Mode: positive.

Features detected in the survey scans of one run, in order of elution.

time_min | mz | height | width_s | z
2.69 | 522.259 | 3.9e3 | 4 | -
2.69 | 543.616 | 3.6e3 | 2 | 3
2.69 | 282.907 | 3.3e3 | 6 | -
2.69 | 377.144 | 3.0e3 | 2 | -
2.69 | 608.246 | 2.8e3 | 2 | -
2.69 | 683.350 | 8.7e3 | 2 | -
2.69 | 683.017 | 7.4e3 | 2 | 3
2.69 | 617.361 | 6.7e3 | 2 | 1
2.69 | 378.871 | 4.2e3 | 2 | 3
2.69 | 316.052 | 3.8e3 | 19 | -
2.69 | 586.788 | 3.6e3 | 2 | 2
2.69 | 522.250 | 3.3e3 | 3 | -
2.70 | 147.091 | 1.6e4 | 4 | 1
2.70 | 580.291 | 4.1e3 | 2 | 3
2.70 | 457.238 | 3.4e3 | 2 | 3
2.70 | 302.927 | 2.9e3 | 136 | -
2.70 | 777.885 | 1.9e4 | 2 | 2
2.70 | 777.633 | 1.1e4 | 2 | 2
2.70 | 759.170 | 9.3e3 | 3 | -
2.70 | 407.187 | 6.5e3 | 2 | -
2.70 | 330.201 | 5.3e3 | 2 | -
2.70 | 574.224 | 4.5e3 | 3 | 3
2.70 | 948.202 | 3.9e3 | 3 | -
2.70 | 207.125 | 3.6e3 | 2 | -
2.70 | 759.573 | 3.5e3 | 3 | -
2.70 | 274.965 | 2.9e3 | 2 | -
2.71 | 758.772 | 1.0e4 | 2 | 1
2.71 | 759.371 | 7.1e3 | 2 | -
2.71 | 948.462 | 6.2e3 | 4 | -
2.71 | 429.169 | 3.8e3 | 2 | -
2.71 | 787.366 | 2.9e3 | 3 | -
2.71 | 541.287 | 2.9e3 | 2 | 2
2.71 | 766.760 | 2.8e3 | 4 | -
2.71 | 758.978 | 1.1e4 | 3 | -
2.72 | 218.151 | 7.4e3 | 25 | -
2.72 | 377.182 | 4.6e3 | 3 | 3
2.72 | 749.118 | 3.6e3 | 2 | 1
2.72 | 546.291 | 1.7e4 | 2 | 2
2.72 | 749.370 | 6.0e3 | 2 | 2
2.72 | 749.629 | 5.2e3 | 2 | -
2.72 | 573.308 | 3.7e3 | 3 | -
2.72 | 691.819 | 3.4e3 | 2 | -
2.72 | 516.305 | 3.3e3 | 2 | -
2.72 | 692.059 | 2.9e3 | 4 | -
2.73 | 534.889 | 9.4e3 | 2 | -
2.73 | 535.089 | 6.9e3 | 3 | -
2.73 | 534.683 | 5.9e3 | 3 | -
2.73 | 257.975 | 5.7e3 | 9 | -
2.73 | 403.234 | 5.6e3 | 2 | 2
2.73 | 668.358 | 4.9e3 | 3 | 2
2.73 | 668.108 | 3.3e3 | 2 | -
2.73 | 445.908 | 3.2e3 | 2 | -
2.73 | 511.509 | 3.0e3 | 2 | -
2.74 | 948.708 | 6.5e3 | 4 | -
2.74 | 427.212 | 4.6e3 | 2 | -
2.74 | 683.004 | 3.4e3 | 2 | -
2.74 | 535.286 | 3.3e3 | 3 | -
2.74 | 949.205 | 3.0e3 | 4 | -
2.74 | 478.488 | 5.5e3 | 2 | -
2.74 | 126.992 | 5.4e3 | 4 | -
2.74 | 400.583 | 5.1e3 | 2 | -
2.74 | 948.450 | 4.9e3 | 2 | 2
2.74 | 426.959 | 4.5e3 | 2 | -
2.74 | 569.280 | 3.9e3 | 2 | -
2.74 | 478.740 | 3.8e3 | 2 | -
2.75 | 538.532 | 5.5e3 | 2 | 2
2.75 | 449.900 | 3.7e3 | 2 | -
2.75 | 453.209 | 3.2e3 | 2 | -
2.75 | 255.945 | 1.4e4 | 10 | -
2.75 | 415.253 | 1.4e4 | 2 | -
2.75 | 538.778 | 5.3e3 | 3 | 2
2.76 | 514.804 | 8.6e3 | 2 | 1
2.76 | 599.384 | 6.2e3 | 2 | 1
2.76 | 257.979 | 5.3e3 | 3 | -
2.76 | 218.974 | 5.1e3 | 11 | -
2.76 | 441.267 | 3.7e3 | 2 | -
2.76 | 300.197 | 3.3e3 | 2 | 2
2.76 | 360.238 | 2.9e3 | 3 | -
2.76 | 278.027 | 2.9e3 | 3 | -
2.77 | 272.933 | 8.8e3 | 19 | -
2.78 | 343.132 | 1.0e4 | 2 | -
2.78 | 502.263 | 6.0e3 | 2 | 3
2.78 | 106.086 | 6.3e3 | 2 | -
2.78 | 644.989 | 4.5e3 | 2 | 3
2.79 | 272.936 | 8.8e3 | 5 | -
2.79 | 442.923 | 4.5e3 | 3 | -
2.79 | 615.305 | 5.2e3 | 3 | 1
2.79 | 236.999 | 4.9e3 | 8 | -
2.79 | 615.799 | 4.3e3 | 2 | 2
2.80 | 451.212 | 6.6e3 | 2 | -
2.80 | 245.135 | 5.4e3 | 2 | -
2.80 | 199.187 | 4.8e3 | 135 | -
2.80 | 282.903 | 3.5e3 | 11 | -
2.80 | 495.768 | 3.0e3 | 3 | -
2.80 | 462.256 | 1.2e4 | 2 | -
2.80 | 443.266 | 4.2e3 | 3 | -
2.80 | 250.605 | 4.1e3 | 1 | -
2.80 | 256.954 | 3.5e3 | 27 | -
2.80 | 443.607 | 3.2e3 | 1 | -
2.81 | 314.066 | 5.7e3 | 2 | -
2.81 | 525.777 | 5.2e3 | 2 | 2
2.81 | 700.365 | 4.0e3 | 2 | -
2.81 | 588.311 | 3.2e3 | 2 | 2
2.82 | 215.093 | 5.1e3 | 8 | -
2.82 | 554.283 | 2.9e3 | 3 | 2
2.82 | 273.951 | 6.3e3 | 2 | -
2.82 | 526.788 | 2.9e3 | 3 | -
2.83 | 686.005 | 3.1e3 | 2 | -
2.83 | 512.612 | 6.0e3 | 2 | 3
2.83 | 721.269 | 4.3e3 | 2 | 2
2.83 | 488.225 | 2.9e3 | 2 | -
2.84 | 459.277 | 7.4e3 | 2 | -
2.84 | 459.993 | 3.4e3 | 3 | -
2.84 | 497.235 | 2.9e3 | 3 | -
2.84 | 619.313 | 4.8e3 | 2 | 1
2.84 | 585.810 | 3.5e3 | 2 | 1
2.84 | 814.304 | 3.0e3 | 1 | 2
2.85 | 431.997 | 1.7e4 | 3 | 1
2.85 | 308.480 | 8.2e3 | 3 | 2
2.85 | 597.986 | 8.0e3 | 3 | 1
2.85 | 299.493 | 5.7e3 | 3 | 2
2.85 | 708.300 | 4.7e3 | 2 | -
2.85 | 388.005 | 3.3e3 | 3 | -
2.85 | 335.463 | 3.2e3 | 3 | -
2.85 | 316.484 | 2.8e3 | 3 | -
2.86 | 453.221 | 5.4e3 | 2 | -
2.86 | 765.906 | 5.3e3 | 2 | 2
2.86 | 392.947 | 4.2e3 | 2 | -
2.86 | 433.945 | 4.0e3 | 2 | -
2.86 | 579.926 | 3.3e3 | 2 | -
2.87 | 565.607 | 1.8e4 | 2 | 3
2.87 | 566.613 | 5.7e3 | 2 | -
2.87 | 452.246 | 3.6e3 | 2 | 2
2.87 | 594.612 | 3.1e3 | 1 | -
2.87 | 436.664 | 7.9e3 | 2 | -
2.87 | 495.243 | 5.9e3 | 2 | -
2.87 | 402.691 | 5.1e3 | 2 | -
2.87 | 536.582 | 4.3e3 | 3 | 3
2.87 | 785.390 | 3.8e3 | 3 | 2
2.88 | 360.187 | 1.2e4 | 2 | 3
2.88 | 539.776 | 7.1e3 | 3 | 2
2.88 | 393.952 | 6.3e3 | 2 | -
2.88 | 623.065 | 6.1e3 | 2 | 2
2.88 | 402.940 | 4.9e3 | 3 | -
2.88 | 531.793 | 4.8e3 | 3 | 2
2.88 | 623.318 | 4.6e3 | 2 | 2
2.88 | 474.910 | 4.3e3 | 2 | 3
2.88 | 416.228 | 3.7e3 | 3 | -
2.88 | 524.933 | 3.7e3 | 2 | -
2.89 | 360.520 | 5.1e3 | 3 | 3
2.89 | 585.286 | 4.8e3 | 2 | 2
2.89 | 468.429 | 4.5e3 | 2 | -
2.89 | 468.233 | 4.1e3 | 2 | -
2.89 | 585.039 | 3.4e3 | 2 | 2
2.89 | 435.758 | 3.3e3 | 2 | -
2.89 | 886.517 | 3.1e3 | 2 | 1
2.89 | 470.223 | 3.2e3 | 2 | -
2.90 | 500.283 | 7.2e3 | 2 | 2
2.90 | 504.091 | 6.3e3 | 3 | -
2.90 | 273.951 | 5.9e3 | 3 | -
2.90 | 618.576 | 3.3e3 | 2 | -
2.90 | 346.510 | 3.0e3 | 2 | 3
2.90 | 503.890 | 7.9e3 | 3 | -
2.90 | 503.688 | 6.0e3 | 3 | -
2.90 | 503.301 | 3.4e3 | 3 | -
2.90 | 618.322 | 3.2e3 | 2 | 2
2.90 | 200.066 | 3.0e3 | 2 | -
2.91 | 126.994 | 5.7e3 | 4 | -
2.91 | 504.293 | 4.5e3 | 3 | -
2.91 | 423.258 | 6.2e3 | 2 | -
2.91 | 126.990 | 5.1e3 | 5 | -
2.91 | 218.974 | 4.6e3 | 4 | -
2.91 | 629.860 | 3.2e3 | 3 | -
2.91 | 541.578 | 2.8e3 | 2 | -
2.92 | 272.933 | 8.5e3 | 4 | -
2.92 | 380.222 | 4.3e3 | 2 | 2
2.92 | 539.287 | 3.1e3 | 2 | -
2.92 | 494.277 | 1.3e4 | 2 | 2
2.92 | 329.855 | 1.1e4 | 2 | 3
2.92 | 257.975 | 5.3e3 | 14 | -
2.92 | 147.035 | 4.5e3 | 15 | -
2.92 | 471.757 | 4.2e3 | 2 | -
2.92 | 342.501 | 3.0e3 | 2 | -
2.93 | 471.259 | 2.1e4 | 2 | -
2.93 | 471.009 | 1.9e4 | 2 | 2
2.93 | 627.673 | 8.4e3 | 2 | 3
2.93 | 304.210 | 4.0e3 | 2 | -
2.93 | 480.750 | 3.2e3 | 2 | -
2.93 | 604.318 | 7.8e3 | 2 | 3
2.94 | 564.318 | 1.5e4 | 2 | 2
2.94 | 419.718 | 7.8e3 | 2 | 2
2.94 | 528.788 | 4.6e3 | 3 | 2
2.94 | 633.628 | 3.7e3 | 2 | -
2.94 | 282.903 | 3.3e3 | 3 | -
2.94 | 565.331 | 3.1e3 | 2 | -
2.94 | 474.972 | 1.0e4 | 2 | 2
2.94 | 610.845 | 3.3e3 | 2 | -
2.95 | 648.336 | 1.0e4 | 2 | 3
2.95 | 579.923 | 5.4e3 | 2 | 3
2.95 | 435.192 | 3.5e3 | 1 | 2
2.95 | 698.319 | 3.2e3 | 3 | -
2.95 | 602.531 | 2.9e3 | 2 | -
2.95 | 503.763 | 1.5e4 | 2 | 2
2.95 | 599.839 | 9.6e3 | 2 | -
2.95 | 571.324 | 5.9e3 | 2 | 2
2.95 | 400.238 | 5.6e3 | 3 | 3
2.95 | 422.555 | 4.3e3 | 2 | 3
2.95 | 514.804 | 3.1e3 | 3 | 2
2.95 | 115.959 | 3.1e3 | 21 | -
2.95 | 274.965 | 3.0e3 | 3 | -
2.96 | 218.977 | 4.5e3 | 5 | -
2.96 | 439.250 | 3.2e3 | 2 | -
2.96 | 537.800 | 3.0e3 | 2 | -
2.96 | 698.329 | 2.9e3 | 3 | -
2.96 | 384.211 | 5.9e3 | 2 | -
2.97 | 255.945 | 1.4e4 | 11 | -
2.97 | 126.989 | 4.9e3 | 1 | -
2.97 | 575.806 | 4.4e3 | 3 | 2
2.97 | 569.314 | 1.6e4 | 2 | 1
2.97 | 761.144 | 1.2e4 | 2 | 2
2.97 | 761.400 | 1.0e4 | 3 | -
2.97 | 609.319 | 9.9e3 | 2 | -
2.97 | 760.888 | 7.1e3 | 3 | -
2.97 | 609.520 | 6.0e3 | 2 | -
2.97 | 608.916 | 5.8e3 | 2 | 1
2.97 | 606.842 | 4.3e3 | 2 | -
2.97 | 255.010 | 3.4e3 | 13 | -
2.97 | 616.909 | 3.4e3 | 2 | -
2.97 | 607.355 | 2.8e3 | 2 | -
2.98 | 276.126 | 1.0e4 | 2 | -
2.98 | 609.116 | 9.8e3 | 3 | -
2.98 | 574.807 | 5.2e3 | 2 | 2
2.98 | 316.111 | 5.0e3 | 1 | -
2.98 | 616.711 | 3.7e3 | 2 | -
2.98 | 761.901 | 3.0e3 | 2 | -
2.98 | 628.335 | 1.1e4 | 3 | -
2.98 | 628.083 | 8.2e3 | 2 | 2
2.98 | 407.173 | 4.4e3 | 2 | -
2.98 | 637.820 | 4.2e3 | 2 | -
2.98 | 611.968 | 3.1e3 | 2 | -
2.99 | 652.687 | 1.3e4 | 2 | 3
2.99 | 459.484 | 8.1e3 | 2 | -
2.99 | 837.437 | 5.7e3 | 2 | 3
2.99 | 612.311 | 4.4e3 | 3 | 1
2.99 | 510.461 | 3.8e3 | 2 | -
2.99 | 637.569 | 3.4e3 | 2 | 2
2.99 | 363.657 | 3.0e3 | 2 | -
3.00 | 459.235 | 6.8e3 | 3 | 2
3.00 | 553.295 | 6.4e3 | 2 | 1
3.01 | 177.952 | 5.9e3 | 75 | -
3.01 | 539.960 | 5.2e3 | 2 | -
3.01 | 596.801 | 4.0e3 | 2 | -
3.01 | 473.409 | 3.0e3 | 2 | -
3.02 | 316.055 | 2.0e4 | 1 | -
3.02 | 188.920 | 1.4e4 | 1 | -
3.02 | 318.877 | 1.1e4 | 2 | -
3.02 | 100.112 | 7.6e3 | 2 | -
3.02 | 273.952 | 7.5e3 | 2 | -
3.02 | 511.273 | 3.5e3 | 1 | -
3.02 | 179.063 | 3.2e3 | 3 | -
3.02 | 255.945 | 1.5e4 | 6 | -
3.02 | 272.936 | 9.0e3 | 3 | -
3.02 | 218.974 | 5.3e3 | 9 | -
3.02 | 955.391 | 4.2e3 | 2 | 2
3.02 | 649.912 | 3.6e3 | 2 | 3
3.02 | 508.275 | 3.6e3 | 3 | -
3.02 | 680.741 | 3.5e3 | 2 | -
3.03 | 543.801 | 1.7e4 | 2 | 2
3.03 | 783.852 | 9.4e3 | 3 | 2
3.03 | 409.534 | 1.3e4 | 2 | 3
3.03 | 613.340 | 8.9e3 | 2 | -
3.03 | 613.793 | 6.1e3 | 2 | 1
3.03 | 627.796 | 6.0e3 | 2 | 2
3.03 | 535.558 | 4.8e3 | 3 | -
3.03 | 375.520 | 3.5e3 | 2 | -
3.03 | 433.246 | 3.4e3 | 4 | -
3.03 | 422.186 | 3.0e3 | 2 | -
3.04 | 608.384 | 1.8e4 | 2 | 1
3.04 | 652.026 | 3.1e3 | 3 | 3
3.04 | 596.324 | 3.0e3 | 1 | -
3.04 | 617.310 | 2.9e3 | 2 | -
3.04 | 607.325 | 3.6e3 | 2 | 2
3.04 | 186.112 | 3.2e3 | 1 | -
3.05 | 272.936 | 8.5e3 | 2 | -
3.05 | 199.188 | 4.9e3 | 32 | -
3.05 | 522.035 | 2.8e3 | 3 | 2
3.06 | 540.042 | 1.4e4 | 3 | -
3.06 | 539.790 | 1.2e4 | 2 | 2
3.06 | 540.543 | 4.4e3 | 2 | -
3.06 | 719.379 | 4.2e3 | 3 | 3
3.07 | 218.151 | 6.5e3 | 15 | -
3.07 | 701.855 | 6.1e3 | 2 | 2
3.07 | 236.999 | 5.5e3 | 10 | -
3.07 | 596.884 | 4.0e3 | 2 | -
3.07 | 741.336 | 2.8e3 | 5 | -
3.08 | 597.086 | 8.7e3 | 2 | -
3.08 | 597.277 | 7.2e3 | 2 | -
3.08 | 597.485 | 4.7e3 | 3 | -
3.08 | 746.104 | 4.5e3 | 2 | -
3.08 | 664.841 | 4.0e3 | 2 | 2
3.08 | 282.903 | 3.6e3 | 9 | -
3.08 | 558.282 | 3.3e3 | 3 | 3
3.08 | 481.566 | 3.3e3 | 2 | -
3.08 | 505.767 | 2.9e3 | 2 | -
3.08 | 597.287 | 7.2e3 | 3 | -
3.08 | 557.327 | 5.5e3 | 2 | -
3.08 | 746.347 | 4.2e3 | 2 | -
3.08 | 558.273 | 3.7e3 | 3 | 3
3.08 | 456.206 | 3.1e3 | 2 | -
3.09 | 708.691 | 4.9e3 | 2 | 3
3.09 | 176.553 | 4.7e3 | 136 | -
3.09 | 595.817 | 4.7e3 | 2 | 2
3.09 | 409.864 | 3.5e3 | 2 | -
3.09 | 715.356 | 3.1e3 | 2 | -
3.09 | 436.254 | 3.0e3 | 2 | -
3.09 | 652.411 | 1.0e4 | 2 | 1
3.09 | 556.983 | 4.7e3 | 3 | -
3.09 | 326.066 | 3.8e3 | 2 | -
3.09 | 709.350 | 3.6e3 | 2 | -
3.09 | 658.361 | 3.0e3 | 2 | -
3.10 | 272.933 | 8.2e3 | 2 | -
3.10 | 199.186 | 4.5e3 | 4 | -
3.10 | 643.097 | 3.4e3 | 2 | -
3.10 | 195.959 | 2.9e3 | 3 | -
3.11 | 803.371 | 4.2e3 | 2 | 2
3.11 | 726.837 | 4.0e3 | 2 | -
3.11 | 643.299 | 2.9e3 | 2 | -
3.11 | 243.206 | 1.8e4 | 3 | 1
3.11 | 272.936 | 8.9e3 | 2 | -
3.11 | 472.277 | 4.4e3 | 2 | 3
3.11 | 536.569 | 4.0e3 | 2 | 3
3.11 | 642.904 | 3.6e3 | 3 | -
3.11 | 640.667 | 2.9e3 | 2 | -
3.12 | 126.990 | 5.1e3 | 12 | -
3.12 | 647.336 | 4.0e3 | 3 | 3
3.12 | 675.346 | 3.2e3 | 3 | 2
3.12 | 688.836 | 3.0e3 | 1 | -
3.12 | 470.761 | 1.1e4 | 2 | 2
3.12 | 970.496 | 3.2e3 | 2 | 2
3.12 | 659.986 | 3.2e3 | 2 | -
3.12 | 115.959 | 3.0e3 | 9 | -
3.13 | 486.200 | 6.0e3 | 2 | 2
3.13 | 492.248 | 4.3e3 | 2 | 2
3.13 | 497.728 | 3.5e3 | 2 | 2
3.13 | 475.732 | 3.3e3 | 1 | -
3.13 | 790.198 | 3.0e3 | 4 | 2
3.14 | 301.074 | 3.4e3 | 38 | -
3.14 | 701.385 | 3.3e3 | 3 | -
3.14 | 273.166 | 1.5e4 | 3 | -
3.14 | 790.377 | 3.0e3 | 3 | -
3.15 | 717.346 | 5.5e3 | 2 | 2
3.15 | 696.435 | 5.1e3 | 2 | 1
3.15 | 257.975 | 5.0e3 | 12 | -
3.15 | 464.271 | 4.6e3 | 2 | -
3.15 | 464.019 | 4.5e3 | 2 | 2
3.15 | 659.996 | 3.2e3 | 2 | -
3.15 | 217.107 | 9.0e3 | 3 | -
3.15 | 173.080 | 4.4e3 | 3 | -
3.15 | 301.070 | 3.8e3 | 3 | -
3.15 | 282.907 | 3.0e3 | 3 | -
3.16 | 229.142 | 1.7e4 | 4 | 1
3.16 | 915.869 | 1.6e4 | 3 | 1
3.16 | 628.891 | 1.3e4 | 2 | 3
3.16 | 472.172 | 1.1e4 | 2 | -
3.16 | 610.917 | 1.0e4 | 2 | 1
3.16 | 260.185 | 9.1e3 | 3 | -
3.16 | 611.585 | 7.7e3 | 2 | 3
3.16 | 603.596 | 7.2e3 | 2 | 3
3.16 | 917.373 | 4.7e3 | 2 | -
3.16 | 641.539 | 4.2e3 | 2 | 3
3.16 | 942.830 | 3.5e3 | 2 | 2
3.16 | 658.928 | 3.3e3 | 3 | 3
3.16 | 467.927 | 3.3e3 | 2 | -
3.16 | 115.961 | 3.2e3 | 8 | -
3.16 | 472.675 | 3.1e3 | 2 | -
3.16 | 935.340 | 3.1e3 | 2 | -
3.16 | 468.179 | 3.1e3 | 2 | -
3.16 | 471.925 | 1.1e4 | 2 | 2
3.16 | 711.026 | 5.1e3 | 2 | -
3.16 | 623.563 | 4.0e3 | 2 | -
3.16 | 624.232 | 3.6e3 | 2 | 3
3.17 | 610.713 | 3.9e3 | 3 | -
3.17 | 610.310 | 3.5e3 | 3 | -
3.17 | 610.517 | 4.7e3 | 2 | -
3.17 | 204.106 | 4.4e3 | 2 | -
3.17 | 763.142 | 3.1e3 | 2 | -
3.19 | 278.027 | 3.5e3 | 7 | -
3.19 | 740.459 | 4.1e3 | 2 | -
3.20 | 619.697 | 3.6e3 | 2 | -
3.20 | 274.968 | 3.0e3 | 8 | -
3.20 | 485.776 | 2.9e3 | 2 | -
3.20 | 255.945 | 1.3e4 | 11 | -
3.20 | 486.029 | 3.3e3 | 3 | -
3.20 | 278.024 | 3.0e3 | 3 | -
3.20 | 727.102 | 2.8e3 | 2 | -
3.21 | 735.070 | 1.1e4 | 2 | 3
3.21 | 188.070 | 4.8e3 | 3 | -
3.21 | 147.036 | 4.4e3 | 15 | -
3.21 | 671.041 | 4.3e3 | 3 | 3
3.21 | 503.786 | 1.3e4 | 2 | -
